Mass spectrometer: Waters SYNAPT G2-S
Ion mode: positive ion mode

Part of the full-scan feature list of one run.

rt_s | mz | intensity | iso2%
8 | 125.9635 | 2.1e2 | -
9 | 216.1279 | 2.1e2 | -
9 | 439.1513 | 2.0e2 | -
9 | 338.2412 | 1.8e2 | -
10 | 112.0954 | 4.5e2 | -
10 | 430.2261 | 3.2e2 | -
10 | 413.2279 | 2.1e2 | -
13 | 496.7667 | 3.0e2 | -
13 | 296.1505 | 2.3e2 | -
14 | 273.1668 | 2.5e2 | -
14 | 177.1131 | 2.5e2 | -
14 | 135.0675 | 2.3e2 | -
14 | 190.1091 | 2.0e2 | -
16 | 125.9865 | 3.4e2 | -
16 | 327.2500 | 2.6e2 | -
16 | 218.1057 | 2.4e2 | -
17 | 131.0854 | 2.6e2 | -
20 | 293.1154 | 2.2e4 | -
22 | 113.9636 | 1.2e4 | -
22 | 293.5881 | 1.0e4 | -
22 | 131.9742 | 4.1e3 | -
22 | 72.9370 | 2.2e3 | -
22 | 365.2773 | 1.4e3 | -
23 | 291.0738 | 5.9e4 | -
23 | 393.0142 | 5.0e4 | 10
23 | 685.0966 | 2.4e4 | 36
23 | 293.6189 | 1.9e4 | -
23 | 283.1076 | 1.6e4 | -
23 | 293.5423 | 1.4e4 | -
23 | 293.7181 | 1.1e4 | -
23 | 238.0837 | 9.1e3 | -
23 | 421.1130 | 8.3e3 | -
23 | 305.0895 | 8.1e3 | -
23 | 255.1128 | 8.0e3 | -
23 | 293.7511 | 7.9e3 | -
23 | 461.0016 | 7.2e3 | -
23 | 167.9933 | 6.3e3 | -
23 | 294.4263 | 5.8e3 | -
23 | 345.1393 | 5.6e3 | 25
23 | 174.0082 | 5.1e3 | -
23 | 450.9732 | 4.4e3 | -
23 | 294.7168 | 3.8e3 | -
23 | 308.2947 | 3.3e3 | -
23 | 395.0521 | 3.3e3 | -
23 | 331.0663 | 3.3e3 | -
23 | 390.9800 | 3.2e3 | -
23 | 309.0845 | 3.1e3 | -
23 | 421.2322 | 3.1e3 | -
23 | 333.0814 | 2.9e3 | -
23 | 324.0464 | 2.6e3 | -
23 | 159.0415 | 2.6e3 | -
23 | 292.2019 | 2.6e3 | -
23 | 294.4693 | 2.6e3 | -
23 | 377.1638 | 2.5e3 | -
23 | 445.0293 | 2.4e3 | -
23 | 240.2319 | 2.3e3 | -
23 | 294.7843 | 2.2e3 | -
23 | 682.0623 | 2.2e3 | -
23 | 139.9877 | 2.1e3 | -
23 | 133.9272 | 2.0e3 | -
23 | 399.1312 | 2.0e3 | -
23 | 294.4575 | 2.0e3 | -
23 | 282.0736 | 1.9e3 | -
23 | 168.0619 | 1.8e3 | -
23 | 300.9925 | 1.7e3 | -
23 | 233.0717 | 1.7e3 | -
23 | 205.0758 | 1.7e3 | -
23 | 312.1232 | 1.6e3 | -
23 | 538.9458 | 1.5e3 | -
23 | 367.0144 | 1.5e3 | -
23 | 301.2115 | 1.5e3 | -
23 | 116.9718 | 1.5e3 | -
23 | 225.0818 | 1.5e3 | -
23 | 123.0551 | 1.5e3 | -
23 | 381.1209 | 1.4e3 | -
23 | 309.1207 | 1.4e3 | -
23 | 591.1809 | 1.4e3 | -
23 | 550.9839 | 1.3e3 | -
23 | 498.1655 | 1.3e3 | -
23 | 633.2826 | 1.3e3 | -
23 | 388.2796 | 1.3e3 | -
23 | 399.2493 | 1.1e3 | -
23 | 239.1188 | 1.1e3 | -
23 | 368.4249 | 1.0e3 | -
23 | 141.9587 | 1.0e3 | -
23 | 476.1843 | 9.8e2 | -
23 | 163.1116 | 9.8e2 | -
23 | 141.9829 | 9.8e2 | -
23 | 245.0880 | 9.6e2 | -
23 | 98.9612 | 8.3e2 | -
24 | 293.0907 | 1.6e7 | 2
24 | 315.0714 | 1.5e6 | 1
24 | 293.3285 | 1.2e5 | -
24 | 124.0391 | 1.2e5 | -
24 | 513.0281 | 1.1e5 | 3
24 | 106.0287 | 8.0e4 | -
24 | 421.0018 | 6.3e4 | -
24 | 273.0833 | 6.0e4 | 4
24 | 293.6316 | 4.7e4 | -
24 | 385.1520 | 4.2e4 | 4
24 | 96.0442 | 3.8e4 | -
24 | 535.0101 | 3.7e4 | 3
24 | 186.0524 | 3.3e4 | -
24 | 675.0682 | 3.2e4 | 40
24 | 293.4925 | 3.0e4 | -
24 | 293.5664 | 2.5e4 | -
24 | 293.6572 | 2.5e4 | -
24 | 293.7055 | 2.4e4 | -
24 | 293.7763 | 2.4e4 | -
24 | 442.9839 | 2.3e4 | 7
24 | 407.1341 | 2.2e4 | 8
24 | 320.0494 | 2.0e4 | -
24 | 119.0603 | 1.8e4 | -
24 | 294.1188 | 1.7e4 | -
24 | 401.1462 | 1.6e4 | 10
24 | 293.8466 | 1.6e4 | -
24 | 293.4229 | 1.6e4 | -
24 | 382.9856 | 1.6e4 | 39
24 | 377.0420 | 1.4e4 | -
24 | 253.0771 | 1.4e4 | -
24 | 437.1931 | 1.2e4 | -
24 | 166.0463 | 1.1e4 | -
24 | 383.1366 | 1.1e4 | -
24 | 491.1937 | 9.9e3 | -
24 | 299.0977 | 9.9e3 | -
24 | 466.0901 | 8.3e3 | -
24 | 423.1288 | 8.1e3 | -
24 | 380.2243 | 7.9e3 | -
24 | 277.0944 | 7.3e3 | -
24 | 78.0337 | 7.1e3 | -
24 | 483.1496 | 7.0e3 | -
24 | 581.2408 | 6.7e3 | -
24 | 307.0686 | 6.4e3 | -
24 | 347.1828 | 6.2e3 | -
24 | 669.1240 | 6.0e3 | -
24 | 241.0972 | 5.8e3 | -
24 | 401.0078 | 5.3e3 | -
24 | 312.3258 | 5.2e3 | -
24 | 349.0248 | 5.1e3 | -
24 | 277.1800 | 5.0e3 | -
24 | 631.2810 | 4.8e3 | -
24 | 352.1933 | 4.8e3 | -
24 | 271.0674 | 4.5e3 | -
24 | 294.3278 | 4.3e3 | -
24 | 272.2587 | 4.2e3 | -
24 | 396.0381 | 4.2e3 | -
24 | 294.0043 | 4.2e3 | -
24 | 525.2019 | 4.2e3 | -
24 | 505.1319 | 3.9e3 | -
24 | 333.0456 | 3.9e3 | -
24 | 338.3416 | 3.9e3 | -
24 | 219.1740 | 3.8e3 | -
24 | 458.1045 | 3.7e3 | -
24 | 294.6271 | 3.7e3 | -
24 | 421.2509 | 3.4e3 | -
24 | 603.0754 | 3.4e3 | -
24 | 339.1976 | 3.3e3 | -
24 | 294.4423 | 3.3e3 | -
24 | 318.9272 | 3.3e3 | -
24 | 405.1187 | 3.2e3 | -
24 | 424.0327 | 3.2e3 | -
24 | 415.2111 | 3.2e3 | -
24 | 689.0941 | 3.1e3 | -
24 | 323.2253 | 3.1e3 | -
24 | 391.0190 | 3.1e3 | -
24 | 325.0793 | 2.9e3 | -
24 | 329.2424 | 2.9e3 | -
24 | 373.0459 | 2.9e3 | -
24 | 381.0636 | 2.8e3 | -
24 | 361.0648 | 2.7e3 | -
24 | 365.0190 | 2.7e3 | -
24 | 683.0651 | 2.7e3 | -
24 | 312.0633 | 2.6e3 | -
24 | 403.0045 | 2.6e3 | -
24 | 294.5580 | 2.6e3 | -
24 | 684.0627 | 2.6e3 | -
24 | 409.0585 | 2.5e3 | -
24 | 330.2766 | 2.5e3 | -
24 | 294.2894 | 2.5e3 | -
24 | 294.3013 | 2.5e3 | -
24 | 393.2198 | 2.4e3 | -
24 | 295.1941 | 2.3e3 | -
24 | 203.1063 | 2.3e3 | -
24 | 440.9446 | 2.3e3 | -
24 | 149.0595 | 2.2e3 | -
24 | 311.0641 | 2.2e3 | -
24 | 355.0653 | 2.2e3 | -
24 | 398.0366 | 2.2e3 | -
24 | 331.1877 | 2.2e3 | -
24 | 463.1715 | 2.1e3 | -
24 | 380.9899 | 2.0e3 | -
24 | 311.1665 | 2.0e3 | -
24 | 452.9712 | 2.0e3 | -
24 | 310.3102 | 2.0e3 | -
24 | 148.0556 | 2.0e3 | -
24 | 311.1003 | 1.9e3 | -
24 | 673.0732 | 1.8e3 | -
24 | 321.1298 | 1.7e3 | -
24 | 437.1085 | 1.7e3 | -
24 | 108.0443 | 1.7e3 | -
24 | 473.0153 | 1.6e3 | -
24 | 466.9588 | 1.6e3 | -
24 | 251.0814 | 1.6e3 | -
24 | 415.1611 | 1.6e3 | -
24 | 394.9754 | 1.6e3 | -
24 | 397.0114 | 1.5e3 | -
24 | 249.1843 | 1.5e3 | -
24 | 505.2096 | 1.5e3 | -
24 | 332.9644 | 1.4e3 | -
24 | 166.0825 | 1.4e3 | -
24 | 370.2053 | 1.3e3 | -
24 | 305.0535 | 1.3e3 | -
24 | 306.2776 | 1.3e3 | -
24 | 615.3060 | 1.3e3 | -
24 | 130.9582 | 1.3e3 | -
24 | 287.0625 | 1.2e3 | -
24 | 529.1504 | 1.2e3 | -
24 | 396.2682 | 1.2e3 | -
24 | 269.0996 | 1.2e3 | -
24 | 279.2316 | 1.1e3 | -
24 | 527.1901 | 1.1e3 | -
24 | 489.2104 | 1.1e3 | -
24 | 336.1307 | 1.1e3 | -
24 | 397.2304 | 1.1e3 | -
24 | 505.1746 | 1.0e3 | -
24 | 349.0794 | 1.0e3 | -
24 | 389.9796 | 1.0e3 | -
24 | 315.6702 | 9.2e2 | -
24 | 387.1326 | 8.1e2 | -
25 | 293.6999 | 2.3e4 | -
25 | 293.6850 | 2.0e4 | -
25 | 299.2942 | 1.4e4 | -
25 | 271.2629 | 9.0e3 | -
25 | 138.0547 | 7.3e3 | -
25 | 110.0598 | 6.0e3 | -
25 | 316.9296 | 5.9e3 | -
25 | 131.9298 | 5.6e3 | -
25 | 284.2947 | 5.0e3 | -
25 | 547.1841 | 3.9e3 | -
25 | 615.3371 | 3.3e3 | -
25 | 553.3930 | 3.2e3 | -
25 | 205.1222 | 2.9e3 | -
25 | 294.6477 | 2.5e3 | -
25 | 294.6938 | 2.5e3 | -
25 | 431.2111 | 2.2e3 | -
25 | 294.4781 | 1.9e3 | -
25 | 107.0490 | 1.9e3 | -
25 | 347.0605 | 1.8e3 | -
25 | 477.1856 | 1.8e3 | -
25 | 619.1987 | 1.8e3 | -
25 | 625.0574 | 1.7e3 | -
25 | 398.2345 | 1.7e3 | -
25 | 391.9807 | 1.6e3 | -
25 | 449.1555 | 1.5e3 | -
25 | 414.2714 | 1.5e3 | -
25 | 335.1664 | 1.5e3 | -
25 | 317.1088 | 1.5e3 | -
25 | 351.0422 | 1.5e3 | -
25 | 467.2051 | 1.5e3 | -
25 | 334.3079 | 1.3e3 | -
25 | 341.2368 | 1.2e3 | -
25 | 276.0863 | 1.2e3 | -
25 | 465.1406 | 1.1e3 | -
25 | 441.2970 | 1.1e3 | -
25 | 563.1570 | 1.1e3 | -
25 | 268.2635 | 1.0e3 | -
25 | 297.9227 | 1.0e3 | -
25 | 263.2371 | 1.0e3 | -
25 | 445.2237 | 1.0e3 | -
25 | 298.0959 | 9.6e2 | -
25 | 265.2521 | 9.3e2 | -
25 | 132.9551 | 9.3e2 | -
25 | 141.9209 | 9.1e2 | -
25 | 221.1166 | 8.9e2 | -
25 | 430.3894 | 8.7e2 | -
25 | 139.9239 | 8.2e2 | -
26 | 397.3827 | 1.4e4 | -
26 | 603.2230 | 4.9e3 | -
26 | 395.3670 | 4.7e3 | -
26 | 453.1669 | 3.5e3 | -
26 | 294.5857 | 2.7e3 | -
26 | 188.0677 | 2.1e3 | -
26 | 415.1251 | 1.8e3 | -
26 | 582.1085 | 1.6e3 | -
26 | 423.2253 | 1.4e3 | -
26 | 339.0584 | 1.4e3 | -
26 | 321.2403 | 1.1e3 | -
26 | 598.3976 | 9.6e2 | -
26 | 402.3571 | 9.3e2 | -
26 | 409.1753 | 8.8e2 | -
26 | 429.0052 | 8.3e2 | -
26 | 191.1429 | 8.0e2 | -
27 | 685.4353 | 1.2e4 | 13
27 | 663.4534 | 6.8e3 | -
27 | 371.1624 | 5.6e3 | -
27 | 357.1468 | 3.3e3 | -
27 | 531.4079 | 2.7e3 | -
27 | 605.3093 | 2.7e3 | 57
27 | 442.1711 | 1.7e3 | -
27 | 607.3906 | 1.5e3 | -
27 | 522.5967 | 1.5e3 | -
27 | 806.5073 | 1.3e3 | -
27 | 576.3852 | 1.2e3 | -
27 | 532.3594 | 9.8e2 | -
28 | 293.1156 | 2.5e4 | -
28 | 542.3718 | 1.3e3 | -
28 | 523.3776 | 1.1e3 | -
28 | 577.3873 | 1.0e3 | -
28 | 822.4834 | 9.9e2 | -
28 | 570.3690 | 8.5e2 | -
28 | 577.3350 | 8.1e2 | -
28 | 369.3517 | 7.3e2 | -
29 | 329.2143 | 5.4e3 | -
29 | 599.3648 | 2.7e3 | -
29 | 521.4209 | 2.1e3 | -
29 | 537.4279 | 1.5e3 | -
29 | 550.6283 | 1.3e3 | -
29 | 534.3870 | 1.3e3 | -
29 | 535.3808 | 1.0e3 | -
29 | 537.4912 | 9.2e2 | -
29 | 365.1359 | 5.5e2 | -
31 | 537.3947 | 8.6e5 | 8
31 | 515.4125 | 7.6e4 | 9
31 | 385.1744 | 5.7e3 | -
31 | 143.0160 | 1.8e3 | -
31 | 701.4076 | 1.7e3 | -
31 | 595.3519 | 1.1e3 | -
31 | 538.2905 | 9.1e2 | -
31 | 538.4955 | 9.1e2 | -
31 | 410.2218 | 7.9e2 | -
31 | 369.1966 | 5.7e2 | -
32 | 553.3689 | 6.6e4 | 16
32 | 647.4594 | 3.1e3 | -
32 | 289.0585 | 1.2e3 | -
32 | 538.3083 | 1.1e3 | -
32 | 538.4604 | 9.4e2 | -
32 | 556.4386 | 8.6e2 | -
32 | 538.2740 | 8.2e2 | -
32 | 216.9835 | 6.4e2 | -
32 | 583.3866 | 5.7e2 | -
32 | 538.6663 | 4.6e2 | -
32 | 537.8618 | 4.0e2 | -
33 | 551.4099 | 1.2e3 | -
33 | 565.4256 | 7.8e2 | -
33 | 293.2323 | 7.1e2 | -
33 | 538.1173 | 5.6e2 | -
33 | 403.1821 | 5.4e2 | -
33 | 609.4170 | 5.1e2 | -
33 | 537.7200 | 5.0e2 | -
33 | 1003.4671 | 4.6e2 | -
33 | 539.4919 | 3.6e2 | -
34 | 560.4699 | 9.8e2 | -
34 | 366.1134 | 7.7e2 | -
34 | 597.3504 | 6.1e2 | -
34 | 293.1761 | 5.8e2 | -
34 | 589.3369 | 5.3e2 | -
34 | 750.4083 | 4.5e2 | -
34 | 537.6127 | 3.8e2 | -
35 | 538.5630 | 1.1e3 | -
35 | 537.6482 | 4.8e2 | -
35 | 293.2867 | 4.7e2 | -
35 | 294.8797 | 4.4e2 | -
35 | 538.2067 | 3.5e2 | -
35 | 177.0914 | 3.0e2 | -
36 | 539.3490 | 5.0e2 | -
36 | 327.2517 | 3.4e2 | -
36 | 136.0345 | 3.1e2 | -
37 | 538.5050 | 8.3e2 | -
37 | 538.1805 | 5.1e2 | -
37 | 538.2981 | 5.0e2 | -
37 | 293.2484 | 4.6e2 | -
37 | 293.7468 | 4.6e2 | -
37 | 537.6948 | 3.9e2 | -
37 | 537.7597 | 3.5e2 | -
37 | 230.8896 | 3.1e2 | -
38 | 538.0114 | 5.4e2 | -
40 | 537.8049 | 3.9e2 | -
41 | 393.2099 | 5.3e2 | -
41 | 293.6634 | 3.4e2 | -
41 | 137.1076 | 2.6e2 | -
41 | 576.3989 | 2.5e2 | -
42 | 293.6532 | 4.6e2 | -
42 | 379.1730 | 3.7e2 | -
42 | 282.2219 | 3.6e2 | -
42 | 250.1778 | 3.5e2 | -
42 | 644.5329 | 2.9e2 | -
43 | 538.3337 | 6.3e2 | -
43 | 239.1620 | 5.4e2 | -
43 | 293.5616 | 3.7e2 | -
43 | 474.7506 | 2.8e2 | -
43 | 187.0032 | 2.3e2 | -
44 | 305.0916 | 7.2e2 | -
44 | 538.5374 | 2.7e2 | -
46 | 207.9856 | 4.8e2 | -
46 | 525.2856 | 3.6e2 | -
46 | 438.2327 | 3.3e2 | -
47 | 571.3635 | 3.5e2 | -
47 | 98.9614 | 2.9e2 | -
47 | 280.8898 | 2.5e2 | -
48 | 569.3150 | 3.1e2 | -
48 | 293.4302 | 2.7e2 | -
48 | 281.1748 | 2.5e2 | -
50 | 429.2406 | 3.0e2 | -
50 | 130.9664 | 3.0e2 | -
50 | 295.1896 | 2.8e2 | -
50 | 180.1249 | 2.4e2 | -
50 | 156.1126 | 2.0e2 | -
51 | 290.8656 | 2.5e2 | -
51 | 245.1355 | 2.4e2 | -
52 | 323.0812 | 2.1e2 | -
53 | 162.9923 | 2.7e2 | -
